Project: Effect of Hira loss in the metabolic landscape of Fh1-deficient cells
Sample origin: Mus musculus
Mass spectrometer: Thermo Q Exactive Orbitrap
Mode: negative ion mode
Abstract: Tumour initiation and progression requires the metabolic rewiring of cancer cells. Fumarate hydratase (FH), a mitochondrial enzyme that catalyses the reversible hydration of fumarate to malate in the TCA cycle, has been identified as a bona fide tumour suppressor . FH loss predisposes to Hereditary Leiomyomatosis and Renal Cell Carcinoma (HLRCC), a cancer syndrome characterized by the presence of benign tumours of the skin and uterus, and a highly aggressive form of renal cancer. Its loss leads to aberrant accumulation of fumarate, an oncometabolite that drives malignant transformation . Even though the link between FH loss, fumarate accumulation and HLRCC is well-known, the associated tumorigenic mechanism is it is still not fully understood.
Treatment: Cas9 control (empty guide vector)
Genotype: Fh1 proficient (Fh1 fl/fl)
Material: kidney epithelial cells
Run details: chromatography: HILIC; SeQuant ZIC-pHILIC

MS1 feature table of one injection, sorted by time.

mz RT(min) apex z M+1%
230.974 11.25 8.6e4 - -
196.055 11.25 8.6e4 - -
185.065 11.25 8.4e4 - -
346.057 11.27 6.0e5 1 12
193.036 11.27 5.8e5 - -
261.073 11.27 2.4e5 - -
278.982 11.27 1.9e5 - -
269.104 11.27 1.6e5 - -
354.995 11.27 1.2e5 - -
311.114 11.27 1.2e5 - -
294.180 11.27 8.3e4 - -
183.975 11.28 6.9e5 - -
80.965 11.28 3.5e5 - -
203.057 11.28 1.7e5 - -
171.041 11.28 1.6e5 - -
141.003 11.28 1.3e5 - -
344.972 11.28 9.7e4 - -
194.119 11.28 8.7e4 - -
134.047 11.30 6.7e5 - -
172.143 11.30 2.1e5 - -
239.023 11.30 1.3e5 - -
189.077 11.30 1.1e5 - -
238.128 11.30 9.9e4 - -
148.044 11.30 9.7e4 - -
329.125 11.32 3.7e5 1 20
254.104 11.34 1.3e5 - -
120.013 11.36 1.8e5 - -
558.066 11.36 1.8e5 - -
154.037 11.36 1.4e5 - -
245.104 11.36 1.0e5 - -
206.047 11.36 9.4e4 - -
219.164 11.36 8.8e4 - -
224.093 11.36 8.5e4 - -
208.935 11.36 8.3e4 - -
133.014 11.38 5.3e5 - -
117.024 11.38 3.4e5 - -
235.954 11.38 1.4e5 - -
154.948 11.38 1.4e5 - -
83.014 11.38 1.2e5 - -
229.012 11.38 1.2e5 - -
195.906 11.38 9.0e4 - -
173.958 11.38 8.7e4 - -
251.004 11.40 6.3e5 - -
323.029 11.40 6.3e5 1 9
103.004 11.40 3.1e5 - -
274.105 11.40 2.6e5 - -
260.089 11.40 2.1e5 - -
335.080 11.40 1.8e5 - -
94.993 11.40 1.1e5 - -
222.792 11.40 9.9e4 - -
93.035 11.42 1.1e6 - -
172.025 11.42 4.2e5 - -
103.040 11.42 2.2e5 - -
252.885 11.42 1.9e5 - -
250.008 11.42 1.7e5 - -
254.883 11.42 1.5e5 - -
327.985 11.42 1.1e5 - -
476.076 11.44 8.0e5 1 16
328.982 11.44 4.8e5 - -
342.957 11.44 3.4e5 - -
420.934 11.44 2.1e5 - -
402.924 11.44 1.8e5 - -
409.016 11.44 1.5e5 - -
247.968 11.44 1.0e5 - -
264.743 11.44 9.7e4 - -
245.068 11.44 9.4e4 - -
317.028 11.46 1.0e6 1 10
228.958 11.46 5.3e5 - -
313.045 11.46 5.0e5 - -
341.005 11.46 3.1e5 - -
107.050 11.46 1.1e5 - -
360.017 11.46 1.1e5 - -
371.039 11.46 1.0e5 - -
398.956 11.48 9.3e5 1 10
268.917 11.48 4.1e5 - -
628.058 11.48 1.9e5 - -
380.946 11.48 1.6e5 - -
198.992 11.48 1.4e5 - -
357.000 11.48 1.3e5 - -
326.935 11.48 1.2e5 - -
266.968 11.48 1.1e5 - -
354.061 11.48 1.1e5 - -
248.958 11.48 9.1e4 - -
309.006 11.50 5.8e5 1 11
393.096 11.50 2.1e5 - -
201.017 11.50 1.3e5 - -
129.033 11.52 3.3e5 - -
151.521 11.52 2.8e5 - -
194.997 11.52 2.7e5 - -
380.028 11.52 1.8e5 - -
421.118 11.52 1.6e5 - -
145.007 11.52 1.6e5 - -
211.026 11.52 1.4e5 - -
632.073 11.52 1.1e5 - -
421.066 11.54 5.7e5 - -
232.011 11.54 3.5e5 - -
120.981 11.54 3.1e5 - -
125.900 11.54 2.3e5 - -
290.100 11.54 2.0e5 - -
684.053 11.54 1.9e5 1 37
817.112 11.54 1.7e5 1 28
288.007 11.54 1.5e5 - -
443.047 11.54 1.1e5 - -
839.093 11.54 1.0e5 - -
632.101 11.54 9.8e4 - -
333.024 11.54 9.2e4 - -
147.019 11.55 4.2e5 - -
145.009 11.55 2.7e5 - -
111.020 11.55 1.4e5 - -
517.114 11.55 1.3e5 - -
461.161 11.55 9.9e4 - -
128.072 11.55 9.2e4 - -
99.009 11.57 7.7e5 - -
80.965 11.59 3.3e5 - -
219.165 11.59 9.5e4 - -
422.955 11.59 9.3e4 - -
221.151 11.59 8.4e4 - -
344.977 11.61 3.0e5 - -
322.045 11.61 1.4e5 - -
343.980 11.61 1.1e5 - -
460.088 11.61 8.4e4 - -
227.937 11.61 8.3e4 - -
129.056 11.63 3.6e5 - -
130.999 11.63 1.2e5 - -
261.093 11.63 8.9e4 - -
253.051 11.63 8.4e4 - -
268.740 11.65 1.6e5 - -
375.034 11.65 1.4e5 - -
318.980 11.65 1.2e5 - -
396.958 11.65 1.2e5 - -
230.016 11.65 9.5e4 - -
304.061 11.65 8.4e4 - -
260.089 11.69 7.8e5 - -
233.078 11.69 5.6e5 - -
145.062 11.69 1.5e5 - -
328.060 11.69 1.1e5 - -
245.068 11.69 9.3e4 - -
243.088 11.71 1.8e5 - -
326.125 11.71 1.5e5 - -
355.042 11.71 1.2e5 - -
259.083 11.71 1.2e5 - -
103.999 11.73 9.3e5 - -
132.030 11.73 7.0e5 - -
184.062 11.73 6.4e5 1 11
146.046 11.73 6.3e5 - -
116.929 11.73 4.7e5 - -
306.990 11.73 3.7e5 - -
95.980 11.73 3.0e5 - -
83.266 11.73 2.6e5 - -
112.052 11.73 2.6e5 - -
154.948 11.73 2.3e5 - -
235.954 11.73 1.8e5 - -
173.958 11.73 1.6e5 - -
232.925 11.73 1.5e5 - -
329.125 11.73 1.4e5 - -
203.057 11.73 1.3e5 - -
206.047 11.73 1.0e5 - -
239.093 11.73 1.0e5 - -
163.025 11.73 1.0e5 - -
347.040 11.73 9.6e4 - -
211.062 11.73 9.6e4 - -
310.130 11.73 9.5e4 - -
175.061 11.73 8.9e4 - -
208.935 11.73 8.9e4 - -
254.883 11.75 5.3e5 - -
252.885 11.75 4.9e5 - -
195.051 11.75 4.7e5 - -
78.919 11.75 3.4e5 - -
80.917 11.75 3.4e5 - -
246.074 11.75 3.3e5 - -
272.884 11.75 2.7e5 - -
195.906 11.75 2.6e5 - -
343.068 11.75 2.2e5 - -
240.088 11.75 1.8e5 - -
201.041 11.75 1.7e5 - -
152.987 11.75 1.6e5 - -
170.083 11.75 1.5e5 - -
88.988 11.75 1.4e5 - -
154.037 11.75 1.3e5 - -
266.089 11.75 1.2e5 - -
217.072 11.75 1.2e5 - -
231.051 11.75 1.1e5 - -
296.114 11.75 9.2e4 - -
189.077 11.75 9.1e4 - -
78.956 11.75 8.8e4 - -
126.905 11.75 8.6e4 - -
216.088 11.75 8.4e4 - -
231.028 11.77 6.3e5 - -
252.925 11.77 5.1e5 - -
234.914 11.77 3.3e5 - -
330.902 11.77 2.3e5 - -
309.006 11.77 1.4e5 - -
84.009 11.79 9.3e5 - -
265.148 11.79 3.3e5 - -
136.992 11.81 6.9e5 - -
326.989 11.81 5.9e5 - -
98.974 11.81 3.4e5 - -
197.895 11.81 2.8e5 - -
182.997 11.81 2.2e5 - -
194.901 11.81 1.3e5 - -
